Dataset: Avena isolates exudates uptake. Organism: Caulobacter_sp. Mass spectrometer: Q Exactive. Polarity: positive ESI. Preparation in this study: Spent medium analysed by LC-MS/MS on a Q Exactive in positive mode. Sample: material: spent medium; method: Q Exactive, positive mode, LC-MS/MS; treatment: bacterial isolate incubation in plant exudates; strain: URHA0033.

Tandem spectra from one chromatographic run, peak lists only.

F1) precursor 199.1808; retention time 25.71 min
S (over 30%): 74.098 / 100.076 / 199.182. M (10 to 30%): 69.071 / 111.118 / 175.986.

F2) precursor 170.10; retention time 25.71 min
S (over 30%): 89.072 / 170.097. M (10 to 30%): 72.045. W (up to 10%): 83.087.

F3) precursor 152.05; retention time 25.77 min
S (over 30%): 152.048. M (10 to 30%): 58.066 / 59.074. W (up to 10%): 76.044 / 88.107 / 89.061 / 149.855.

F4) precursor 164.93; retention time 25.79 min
S (over 30%): 142.036 / 164.931. M (10 to 30%): 62.983 / 119.020 / 160.046. W (up to 10%): 101.009 / 111.138 / 124.025 / 137.030 / 143.036.

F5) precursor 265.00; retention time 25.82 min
S (over 30%): 223.978 / 241.988 / 256.004.

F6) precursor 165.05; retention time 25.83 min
S (over 30%): 119.020 / 142.036. M (10 to 30%): 62.983 / 160.046. W (up to 10%): 72.921 / 124.025 / 137.031 / 143.037.

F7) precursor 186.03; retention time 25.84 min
S (over 30%): 88.022 / 163.019 / 181.030. M (10 to 30%): 83.087. W (up to 10%): 130.939.

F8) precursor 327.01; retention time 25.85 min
S (over 30%): 98.985 / 174.993. M (10 to 30%): 251.001.

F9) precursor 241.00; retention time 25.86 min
S (over 30%): 213.993 / 223.978 / 232.004.

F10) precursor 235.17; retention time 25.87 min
S (over 30%): 235.170. M (10 to 30%): 128.954. W (up to 10%): 55.967 / 57.071 / 133.977 / 144.993 / 179.107 / 212.844 / 220.846.

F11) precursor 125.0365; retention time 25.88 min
S (over 30%): 111.021 / 125.037. M (10 to 30%): 119.020.

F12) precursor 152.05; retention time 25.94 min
S (over 30%): 152.048. M (10 to 30%): 58.066 / 59.074. W (up to 10%): 88.107 / 95.086 / 132.012.

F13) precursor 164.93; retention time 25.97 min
S (over 30%): 142.035 / 164.931. M (10 to 30%): 62.983 / 119.020. W (up to 10%): 101.009 / 124.025 / 131.094 / 137.030 / 160.046.

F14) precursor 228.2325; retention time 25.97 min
S (over 30%): 228.233. M (10 to 30%): 128.954. W (up to 10%): 83.086 / 97.940 / 168.964.

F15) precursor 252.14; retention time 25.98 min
S (over 30%): 98.985 / 104.108 / 223.977 / 241.988. W (up to 10%): 69.035 / 132.102 / 174.994 / 242.989.

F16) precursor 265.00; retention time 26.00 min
S (over 30%): 223.978 / 241.988 / 256.004.

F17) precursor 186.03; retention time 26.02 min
S (over 30%): 88.023 / 163.019 / 181.029. W (up to 10%): 83.087.

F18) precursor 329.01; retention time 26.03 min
S (over 30%): 98.985 / 174.993. M (10 to 30%): 176.990 / 252.998.

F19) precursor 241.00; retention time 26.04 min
S (over 30%): 213.993 / 223.977 / 232.004. W (up to 10%): 191.240.

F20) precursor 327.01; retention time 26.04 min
S (over 30%): 98.985 / 174.993. M (10 to 30%): 251.001.

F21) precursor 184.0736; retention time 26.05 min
S (over 30%): 184.074. M (10 to 30%): 86.097 / 125.001. W (up to 10%): 60.082.

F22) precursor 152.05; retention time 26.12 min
S (over 30%): 152.048. M (10 to 30%): 58.066 / 59.074. W (up to 10%): 88.107 / 89.060 / 109.065 / 134.060 / 134.112.

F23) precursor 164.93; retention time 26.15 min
S (over 30%): 142.036 / 164.931. M (10 to 30%): 62.983 / 119.020. W (up to 10%): 101.009 / 111.089 / 137.030 / 160.046.

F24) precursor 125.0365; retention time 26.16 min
S (over 30%): 111.021 / 125.037. M (10 to 30%): 119.020.

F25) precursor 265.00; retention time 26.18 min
S (over 30%): 223.978 / 241.988. M (10 to 30%): 256.004.

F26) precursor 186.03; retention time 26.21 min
S (over 30%): 88.022 / 163.019 / 181.029. M (10 to 30%): 83.087.

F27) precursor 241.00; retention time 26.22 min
S (over 30%): 213.993 / 223.978 / 232.004. W (up to 10%): 82.905 / 86.956.

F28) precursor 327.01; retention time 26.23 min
S (over 30%): 98.985 / 174.993. M (10 to 30%): 251.001. W (up to 10%): 128.954.

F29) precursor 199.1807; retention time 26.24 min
S (over 30%): 74.097 / 100.077 / 199.181. M (10 to 30%): 69.071 / 111.118 / 175.985.

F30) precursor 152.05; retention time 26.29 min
S (over 30%): 152.048. M (10 to 30%): 58.066 / 59.074. W (up to 10%): 88.107 / 89.061 / 145.874.

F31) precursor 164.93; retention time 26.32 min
S (over 30%): 142.036 / 164.931. M (10 to 30%): 62.983 / 119.019 / 160.046. W (up to 10%): 94.038 / 105.033 / 106.855 / 137.030.

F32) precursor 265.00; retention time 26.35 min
S (over 30%): 223.978 / 241.988 / 256.004.

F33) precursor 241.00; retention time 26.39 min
S (over 30%): 213.993 / 223.978 / 232.004. W (up to 10%): 196.966.

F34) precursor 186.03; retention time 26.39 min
S (over 30%): 88.023 / 163.019 / 181.029. W (up to 10%): 83.087 / 128.955.

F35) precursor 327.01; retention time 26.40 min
S (over 30%): 98.985 / 174.993. M (10 to 30%): 251.001.

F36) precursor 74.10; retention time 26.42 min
S (over 30%): 74.097. W (up to 10%): 65.963.

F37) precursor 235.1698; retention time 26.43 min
S (over 30%): 128.954 / 235.170. W (up to 10%): 54.060 / 57.071 / 112.074 / 144.993 / 179.108 / 188.800.

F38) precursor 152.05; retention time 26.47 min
S (over 30%): 152.048. M (10 to 30%): 58.066 / 59.074. W (up to 10%): 68.035 / 100.891 / 106.881 / 109.102 / 134.112 / 134.993.

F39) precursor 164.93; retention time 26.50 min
S (over 30%): 142.036 / 164.931. M (10 to 30%): 62.983 / 119.020. W (up to 10%): 81.985 / 101.009 / 124.025 / 131.035 / 137.030 / 160.047.

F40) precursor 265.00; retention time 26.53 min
S (over 30%): 223.978 / 241.988 / 256.004.

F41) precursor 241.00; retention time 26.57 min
S (over 30%): 213.994 / 223.978 / 232.004. W (up to 10%): 214.014.

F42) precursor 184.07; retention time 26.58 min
S (over 30%): 86.097 / 125.001. M (10 to 30%): 60.082. W (up to 10%): 100.901 / 105.034 / 127.017 / 160.866.

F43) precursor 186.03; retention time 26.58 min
S (over 30%): 88.023 / 163.019 / 181.029. M (10 to 30%): 83.087.

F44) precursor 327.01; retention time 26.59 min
S (over 30%): 98.985 / 174.993. M (10 to 30%): 251.002.

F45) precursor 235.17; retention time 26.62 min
S (over 30%): 235.170. M (10 to 30%): 128.954. W (up to 10%): 77.934 / 91.878 / 112.074 / 142.113 / 144.993 / 179.107.

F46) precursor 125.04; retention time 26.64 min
S (over 30%): 111.021 / 125.037. M (10 to 30%): 119.020. W (up to 10%): 57.949 / 120.021.

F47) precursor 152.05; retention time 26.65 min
S (over 30%): 152.048. M (10 to 30%): 58.066 / 59.074. W (up to 10%): 53.000 / 65.917 / 67.989 / 88.107 / 149.901.

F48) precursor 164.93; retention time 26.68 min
S (over 30%): 142.035 / 164.931. M (10 to 30%): 119.020. W (up to 10%): 62.983 / 66.999 / 98.886 / 101.009 / 137.030 / 143.037 / 160.046.

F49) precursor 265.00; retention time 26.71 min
S (over 30%): 223.978 / 241.988. M (10 to 30%): 256.004.

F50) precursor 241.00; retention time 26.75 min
S (over 30%): 213.993 / 223.977 / 232.004.

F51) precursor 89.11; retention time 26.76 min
S (over 30%): 70.066 / 72.045 / 72.082. W (up to 10%): 71.070.

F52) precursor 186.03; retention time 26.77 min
S (over 30%): 88.022 / 163.019 / 181.029. W (up to 10%): 83.086.

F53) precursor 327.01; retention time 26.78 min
S (over 30%): 98.985 / 174.993. M (10 to 30%): 251.001.

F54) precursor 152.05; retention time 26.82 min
S (over 30%): 152.048. M (10 to 30%): 58.066 / 59.074. W (up to 10%): 88.107.

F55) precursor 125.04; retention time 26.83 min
S (over 30%): 111.021 / 125.037. M (10 to 30%): 119.020. W (up to 10%): 62.983 / 120.020 / 121.017.

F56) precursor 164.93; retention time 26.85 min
S (over 30%): 142.035 / 164.931. M (10 to 30%): 62.983 / 119.020. W (up to 10%): 124.025 / 137.030 / 160.046.

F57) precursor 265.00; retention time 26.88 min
S (over 30%): 223.978 / 241.988 / 256.004.

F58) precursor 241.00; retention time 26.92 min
S (over 30%): 213.993 / 223.978 / 232.004.

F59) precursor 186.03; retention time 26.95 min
S (over 30%): 88.023 / 163.019 / 181.029. W (up to 10%): 83.087 / 128.954.

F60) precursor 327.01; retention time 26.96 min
S (over 30%): 98.985 / 174.993. M (10 to 30%): 251.001.

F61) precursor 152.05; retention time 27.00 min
S (over 30%): 152.048. M (10 to 30%): 58.066 / 59.074. W (up to 10%): 109.065 / 149.077.

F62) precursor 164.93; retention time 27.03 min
S (over 30%): 142.035 / 164.931. M (10 to 30%): 62.983 / 119.019 / 160.046. W (up to 10%): 101.010 / 137.030.

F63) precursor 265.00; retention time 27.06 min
S (over 30%): 223.978 / 241.988 / 256.004.

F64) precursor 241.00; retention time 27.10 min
S (over 30%): 213.993 / 223.978 / 232.004.

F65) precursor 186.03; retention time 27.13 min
S (over 30%): 88.022 / 163.019 / 181.029. W (up to 10%): 128.954.

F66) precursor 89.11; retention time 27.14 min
S (over 30%): 70.066 / 72.045 / 72.082. W (up to 10%): 71.070.

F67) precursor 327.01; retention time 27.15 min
S (over 30%): 98.985 / 174.993. M (10 to 30%): 251.001.

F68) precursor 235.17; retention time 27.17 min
S (over 30%): 128.954 / 235.170. W (up to 10%): 57.071 / 144.994 / 220.942.

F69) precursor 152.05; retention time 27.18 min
S (over 30%): 152.048. M (10 to 30%): 58.066 / 59.074. W (up to 10%): 88.107 / 134.060.

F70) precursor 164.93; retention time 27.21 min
S (over 30%): 142.035 / 164.931. M (10 to 30%): 119.020 / 160.046. W (up to 10%): 62.983 / 68.102 / 102.045 / 124.025 / 126.945 / 137.030.

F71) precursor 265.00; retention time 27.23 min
S (over 30%): 223.978 / 241.988 / 256.004.

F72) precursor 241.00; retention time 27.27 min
S (over 30%): 213.994 / 223.978 / 232.004. W (up to 10%): 196.967.

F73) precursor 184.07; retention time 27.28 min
S (over 30%): 86.097 / 125.000. M (10 to 30%): 60.082. W (up to 10%): 138.103.

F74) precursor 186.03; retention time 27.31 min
S (over 30%): 88.023 / 163.019 / 181.029. W (up to 10%): 83.086.
